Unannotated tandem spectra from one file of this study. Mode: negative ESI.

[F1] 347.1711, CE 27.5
strong (>30%): 59.0125 71.0126 89.0231 96.9589 101.0232 113.0233 347.1706
medium (5-30%): 72.9918 73.0282 83.0127 85.0282 87.0074 95.0126 99.0076 119.0338 149.0962 155.1068 161.0448 167.1068 185.1174 199.0968 317.1030

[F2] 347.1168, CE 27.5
strong (>30%): 96.9589 347.1167
medium (5-30%): 155.1068 205.1591 267.1602
weak (<5%): 79.9562 95.0490 109.0648 111.0439 113.0595 137.0962 139.0755 153.0909 223.1693

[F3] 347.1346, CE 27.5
strong (>30%): 85.0282 99.0075 147.0289 155.1068 199.0968 347.1343
medium (5-30%): 57.0333 59.0125 71.0125 86.0360 89.0232 101.0231 119.0853 137.0962
weak (<5%): 70.9857 111.0806 117.0181 118.0261 119.0337 156.1102 181.0857 200.0996

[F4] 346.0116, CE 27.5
strong (>30%): 61.9870 203.9992
medium (5-30%): 59.0124
weak (<5%): 145.9850 146.0357 219.0677

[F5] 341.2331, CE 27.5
strong (>30%): 341.2329
medium (5-30%): 59.0125 71.0125 89.0232 97.0647 171.1018 193.1226 225.1490 243.1595
weak (<5%): 69.0331 83.0489 84.0203 85.0282 97.0282 101.0234 113.0233 119.0339 125.0963 157.1221 179.0553 211.1336 226.1524

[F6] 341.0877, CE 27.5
strong (>30%): 135.0441
medium (5-30%): 59.0125 179.0341
weak (<5%): 71.0125 89.0231 101.0233 107.0490 134.0363 136.0474 161.0235 221.0448 281.0665

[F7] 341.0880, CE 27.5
strong (>30%): 134.0363 193.0499
medium (5-30%): 59.0125 71.0125 89.0232 117.0335 147.0289 149.0598 178.0264
weak (<5%): 89.0386 99.0076 101.0234 113.0232 119.0340 135.0390 165.0397 179.0334 179.0544 194.0537

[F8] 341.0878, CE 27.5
strong (>30%): 134.0363 193.0498
medium (5-30%): 117.0334 147.0289 149.0598 194.0532
weak (<5%): 71.0125 89.0384 99.0075 101.0232 135.0392 178.0262

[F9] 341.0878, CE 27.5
strong (>30%): 135.0441 179.0341
medium (5-30%): 59.0125 71.0125 89.0231 341.0851
weak (<5%): 101.0233 113.0233 119.0338 134.0364 136.0476 161.0236 180.0377 193.0501 281.0667

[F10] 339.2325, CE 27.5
strong (>30%): 163.1120 339.2326
medium (5-30%): 164.1154

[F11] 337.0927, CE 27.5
strong (>30%): 119.0491 163.0392
medium (5-30%): 85.0283 113.9948 115.0024 164.0428 173.0446 174.0162 191.0553 277.0564
weak (<5%): 59.0124 68.9968 71.0125 93.0334 99.0076 101.0232 111.0440 113.0232 120.0524 127.0026 129.0182 157.0134

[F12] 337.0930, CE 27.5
strong (>30%): 93.0333 173.0446
medium (5-30%): 67.0176 111.0440 119.0491 163.0392
weak (<5%): 59.0124 71.0124 137.0235 155.0339 174.0479 191.0553 337.0930

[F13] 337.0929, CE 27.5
strong (>30%): 175.0392
medium (5-30%): 174.0313
weak (<5%): 131.0492 176.0428

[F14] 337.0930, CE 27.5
strong (>30%): 119.0492 163.0392
medium (5-30%): 93.0333 120.0524 191.0555
weak (<5%): 85.0283 111.0440 155.0339 164.0426 173.0448

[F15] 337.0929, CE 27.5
strong (>30%): 93.0333 173.0447 191.0553
medium (5-30%): 67.0176 71.0125 111.0439 119.0491 163.0392
weak (<5%): 59.0125 85.0283 87.0075 137.0235 155.0339 174.0478 337.0904

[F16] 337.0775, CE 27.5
strong (>30%): 163.0392 337.0774
medium (5-30%): 59.0124 85.0283 113.0235 113.9948 119.0491 174.0159 191.0550 277.0563
weak (<5%): 68.9970 71.0125 99.0072 111.0081 115.0023 127.0023 129.0179 157.0136 164.0426 173.0448 175.0237 205.0492

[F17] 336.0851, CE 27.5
strong (>30%): 174.0314
medium (5-30%): 173.0236 175.0364
weak (<5%): 78.9175 145.0286

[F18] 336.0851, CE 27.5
strong (>30%): 173.0235 174.0313
medium (5-30%): 145.0284 175.0366

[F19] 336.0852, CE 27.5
strong (>30%): 174.0313
medium (5-30%): 173.0235 175.0355
weak (<5%): 145.0285

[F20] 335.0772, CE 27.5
strong (>30%): 135.0441 179.0341 335.0771
medium (5-30%): 93.0333 133.0284 134.0366 137.0234 161.0235
weak (<5%): 59.0125 71.0124 73.0282 101.0231 111.0441 136.0475 155.0338 161.0593 180.0374 245.0455 276.0274 292.1187

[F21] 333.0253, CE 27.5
strong (>30%): 125.0233 289.0354
medium (5-30%): 57.0333 65.0019 83.0125 107.0126 109.0284 127.0756 135.0441 137.0235 151.0029 159.0448 175.0393 203.0348 215.0347 217.0501 227.0350 243.0303 290.0397 333.0248
weak (<5%): 63.0227 271.0245

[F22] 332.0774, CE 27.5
strong (>30%): 59.0125 60.7577 65.7591 71.5081 89.6355 137.7939 149.2383 163.5070 186.7438 194.8001 314.9783
medium (5-30%): 51.0965

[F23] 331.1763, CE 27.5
strong (>30%): 59.0125 71.0125 85.0282 89.0231 101.0232 113.0233
medium (5-30%): 55.0176 72.9918 73.0282 83.0126 95.0126 99.0075 119.0339 159.0291 161.0446 183.1019 331.1761
weak (<5%): 57.0333 87.0075 123.0076 125.0233 143.0342

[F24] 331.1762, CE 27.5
strong (>30%): 59.0125 71.0125 85.0282 89.0231 101.0232 113.0233 161.0446
medium (5-30%): 73.0282 83.0125 95.0125 99.0076 119.0338 125.0233 151.0025 169.0132 183.1022 211.0241 271.0464 271.9964 299.9901 315.9849 331.1770

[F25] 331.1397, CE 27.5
strong (>30%): 147.0289 183.1018
medium (5-30%): 71.0125 99.0076 101.0231 125.0598 184.1048 331.1403
weak (<5%): 57.0330 59.0124 89.0231

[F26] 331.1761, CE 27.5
strong (>30%): 59.0125 71.0125 85.0282 89.0232 101.0232 113.0233 137.0235 165.0184
medium (5-30%): 73.0281 83.0125 95.0125 109.0284 119.0339 121.0284 161.0447 164.0105 165.9902 175.0030 193.0134 299.0191 313.0345 316.0216

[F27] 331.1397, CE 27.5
strong (>30%): 71.0125 147.0290 183.1020
medium (5-30%): 59.0125 73.0283 85.0283 85.0646 89.0231 97.0283 99.0076 101.0233 113.0234 119.0339 125.0234 161.0446 169.0136 201.0948 211.0241 271.0458 331.1426
weak (<5%): 153.0182 184.1059

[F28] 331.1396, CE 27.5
strong (>30%): 147.0290 183.1019
medium (5-30%): 59.0125 69.0332 71.0125 89.0231 99.0076 101.0233 139.1118 184.1055 271.0452 331.1405
weak (<5%): 57.0332 71.0493 111.0802 113.0234 119.0341 139.0025 151.0025 161.0446 178.9976 303.0168

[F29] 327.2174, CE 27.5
strong (>30%): 327.2174
medium (5-30%): 85.0283 171.1017 183.1382 211.1332 229.1438
weak (<5%): 57.0331 59.0125 69.0331 97.0646 125.0960 127.1116 137.0958 155.1432 185.1173 193.1227 209.1172 212.1372 221.1184 239.1285 291.1969 309.2076

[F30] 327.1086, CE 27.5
strong (>30%): 59.0125 71.0126 89.0232 147.0442
medium (5-30%): 72.9919 85.0282 95.0126 101.0232 113.0232 119.0340 119.0490 179.0551
weak (<5%): 58.0046 83.0123 87.0074 109.0282 143.0336 148.0479 149.0450 161.0447 165.0547 283.0967

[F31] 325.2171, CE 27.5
strong (>30%): 149.0962 163.1119 325.2179
medium (5-30%): 150.0993 164.1152 183.0113
weak (<5%): 59.0124

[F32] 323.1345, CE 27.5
strong (>30%): 59.0125
medium (5-30%): 71.0125 101.0231 113.0230 161.0444
weak (<5%): 50.9991 56.0018 85.0285 89.0229 101.0598 106.9809 119.0344 124.0063 263.1129 323.1329

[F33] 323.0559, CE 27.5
strong (>30%): 307.0246 323.0558
medium (5-30%): 308.0313
weak (<5%): 59.0125 71.0125 85.0284 113.0231 208.0524 235.0395 264.0428

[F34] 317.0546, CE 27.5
strong (>30%): 80.9639 317.0547
medium (5-30%): 71.0125 79.9563 94.9796 164.9856 225.0072
weak (<5%): 50.0663 59.0124 78.9845 85.0283 87.0074 96.9587 101.0231 106.9796 122.9747 125.0232 134.9747 148.9902 152.9856 165.0403

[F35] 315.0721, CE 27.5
strong (>30%): 108.0205 152.0105 315.0721
medium (5-30%): 109.0285 153.0184
weak (<5%): 71.0125 85.0281 135.0442

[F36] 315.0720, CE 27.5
strong (>30%): 121.0284 153.0546 197.0448
weak (<5%): 75.0074 89.0020 106.0048 108.0205 111.0077 123.0078 127.0027 135.0291 138.0310 139.0027 152.0104 154.0137 182.0217 198.0473 243.0295

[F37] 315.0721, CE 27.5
strong (>30%): 108.0205 109.0284 152.0105 153.0184 315.0720
medium (5-30%): 135.0441
weak (<5%): 71.0125 85.0283 135.0291 151.0393 165.0181

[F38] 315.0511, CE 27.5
strong (>30%): 165.0184 271.0247 300.0262 315.0503
medium (5-30%): 65.0019 97.0282 109.0284 121.0284 226.0263 243.0296 254.0220 255.0297 272.0287 299.9913
weak (<5%): 93.0333 151.0026 163.0030 185.1000 193.0135 227.0343 228.0406 301.0298

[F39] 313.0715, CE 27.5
strong (>30%): 121.0284
medium (5-30%): 225.0551 270.0166 298.0119 313.0717
weak (<5%): 122.0316 123.0441 156.0206 181.0650 226.0263 298.0481

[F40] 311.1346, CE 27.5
strong (>30%): 59.0125
medium (5-30%): 71.0125 101.0233 113.0233 161.0445 251.1136
weak (<5%): 65.0926 72.9199 73.0281 172.9632 243.9520

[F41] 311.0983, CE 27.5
strong (>30%): 59.0125 71.0125 89.0231 99.0076 101.0231 149.0445
medium (5-30%): 73.0283 85.0282 113.0234 131.0338 191.0555 201.0553 225.0549 296.0318
weak (<5%): 83.0125 90.0269 125.0235 143.0339 161.0446 224.0485 267.0659 293.0457

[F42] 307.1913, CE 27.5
strong (>30%): 209.1177 245.1908 289.1808 307.1916
medium (5-30%): 57.0333 59.0125 79.9561 81.0332 83.0124 97.0647 123.0441 125.0961 137.0963 163.1117 185.1176 191.1435 207.1021 225.1126 290.1845
weak (<5%): 95.0490 97.0282 123.0805

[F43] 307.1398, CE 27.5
strong (>30%): 59.0125 145.0860 307.1397
medium (5-30%): 71.0125 85.0282 89.0231 99.0803 101.0232 113.0232 119.0339 127.0752
weak (<5%): 58.0046 72.9917 73.0281 83.0125 87.0076 129.0910 141.0912 143.0528 146.0895 161.0444 187.0965

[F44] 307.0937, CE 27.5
strong (>30%): 100.0393 115.0503 144.0295 235.1081
medium (5-30%): 59.0125 71.0126 72.0441 87.0552 88.0393 91.0541 96.9588 97.0393 99.0553 134.0364 135.0441 145.0290 147.0438 176.0711 201.1024 245.0924 263.1027
weak (<5%): 187.0766

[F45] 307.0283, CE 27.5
strong (>30%): 93.0333 121.0284 227.0708 307.0281
medium (5-30%): 197.0601 199.0755 228.0744
weak (<5%): 107.0490 187.0067

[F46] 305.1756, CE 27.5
strong (>30%): 71.0489 287.1650 305.1756
medium (5-30%): 59.0125 95.0490 109.0647 121.0645 165.0912 189.1277 205.1587 233.1185 243.1750 249.1494 288.1685
weak (<5%): 81.0334 93.0333 127.0752 147.0803 161.0595 169.1418 261.1858 269.1552

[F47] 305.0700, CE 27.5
strong (>30%): 59.0125 96.9588 305.0697
medium (5-30%): 225.1126

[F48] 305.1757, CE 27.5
strong (>30%): 71.0489 287.1651 305.1756
medium (5-30%): 95.0490 109.0648 135.0805 165.0913 189.1276 205.1591 233.1174 243.1753 249.1492 288.1685
weak (<5%): 59.0125 81.0333 106.0413 121.0646 122.0361 147.0802 261.1849 269.1545 287.0348

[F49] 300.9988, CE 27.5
strong (>30%): 151.0027 300.9988
medium (5-30%): 63.0226 65.0020 83.0125 107.0127 121.0284 178.9977 229.0138 283.9963
weak (<5%): 93.0333 109.0282 145.0285 149.0232 163.0027 173.0235 185.0236 201.0186 245.0088 245.0454 257.0085 273.0403

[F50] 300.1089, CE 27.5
strong (>30%): 138.0550
medium (5-30%): 123.0314 180.0659 300.1088
weak (<5%): 59.0125 68.0129 139.0583

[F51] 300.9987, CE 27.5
strong (>30%): 300.9989
medium (5-30%): 65.0019 107.0127 121.0284 151.0027 178.9978 229.0137 283.9961
weak (<5%): 63.0227 83.0125 93.0332 109.0283 145.0285 163.0027 169.0133 173.0236 185.0237 201.0186 245.0091 245.0448 255.0296 257.0088

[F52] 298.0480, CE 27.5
strong (>30%): 255.0295 283.0245 298.0480
medium (5-30%): 183.0443 211.0393 284.0283
weak (<5%): 117.0333 145.0287 155.0492 159.0441 227.0344 256.0330

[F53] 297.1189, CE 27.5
strong (>30%): 59.0125 71.0125 89.0231 135.0289 297.1183
medium (5-30%): 72.9917 73.0281 75.0074 85.0284 101.0232 113.0232 119.0339 135.0440 135.0652 161.0445 179.0553
weak (<5%): 58.0046 83.0124 87.0074 95.0125 99.0077 179.0336

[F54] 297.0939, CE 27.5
strong (>30%): 297.0938
medium (5-30%): 282.0702
weak (<5%): 59.0125 71.0125 85.0283 89.0230 101.0231 113.0234 119.0335 135.0290 196.0526 197.0962 224.0469 225.0917 283.0738

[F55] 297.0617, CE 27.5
strong (>30%): 135.0289
medium (5-30%): 59.0125 71.0125 75.0075 89.0231 179.0342
weak (<5%): 72.9918 85.0283 101.0232 113.0231 119.0339 135.0649 161.0235 193.0863

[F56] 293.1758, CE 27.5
strong (>30%): 220.1462 221.1540 236.1049
medium (5-30%): 71.0125 192.1147 205.1228 222.1575 293.1758
weak (<5%): 177.0911 218.0940 237.1087

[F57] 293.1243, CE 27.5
strong (>30%): 59.0125 131.0703 293.1241
medium (5-30%): 71.0125 85.0646 89.0232 101.0232 113.0234 119.0339
weak (<5%): 58.0045 72.9919 73.0281 83.0125 85.0282 87.0073 95.0127 113.0599 115.0752 127.0753 132.0737 173.0813

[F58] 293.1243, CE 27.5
strong (>30%): 59.0125 131.0703 293.1242
medium (5-30%): 71.0125 85.0646 89.0231 101.0232 113.0233 119.0338
weak (<5%): 58.0045 70.0342 72.9918 73.0283 83.0126 85.0282 95.0125 113.0595 115.0753 127.0754 132.0736 161.0444 173.0812

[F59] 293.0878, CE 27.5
strong (>30%): 59.0125 71.0125 89.0231 121.0284 123.0077 125.0233 169.0133
medium (5-30%): 69.0332 72.9919 73.0282 85.0282 95.0126 97.0282 99.0076 101.0232 111.0077 115.0388 139.0024 140.0107 151.0029 168.0055 233.0657

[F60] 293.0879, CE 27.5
strong (>30%): 59.0125 71.0125 73.0282 89.0232 99.0076 101.0232 125.0233
medium (5-30%): 69.0332 81.0333 83.0126 85.0283 95.0126 97.0283 113.0234 115.0389 131.0340 143.0340 149.0445 191.0553 233.0661
weak (<5%): 72.9917 293.0865

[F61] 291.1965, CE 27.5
strong (>30%): 73.0282 291.1966
weak (<5%): 74.0315 247.0241

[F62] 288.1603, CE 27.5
strong (>30%): 134.0237 136.0393 288.1603
medium (5-30%): 135.0320 176.0343
weak (<5%): 59.0125 81.0334 92.0493 93.0333 108.0442 109.0283 137.0234 137.0431 149.0471

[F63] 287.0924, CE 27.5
strong (>30%): 121.0284 228.0786 243.1023 287.0923
medium (5-30%): 200.0472 215.0708 243.0658
weak (<5%): 93.0330 107.0490 108.0204 122.0359 125.0236 137.0235 174.0313 175.0387 214.0256 215.0351 229.0821 244.0726 244.1056 270.0899 272.0688

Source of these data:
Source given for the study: Carya illinoinensis
Acquired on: Q Exactive
Data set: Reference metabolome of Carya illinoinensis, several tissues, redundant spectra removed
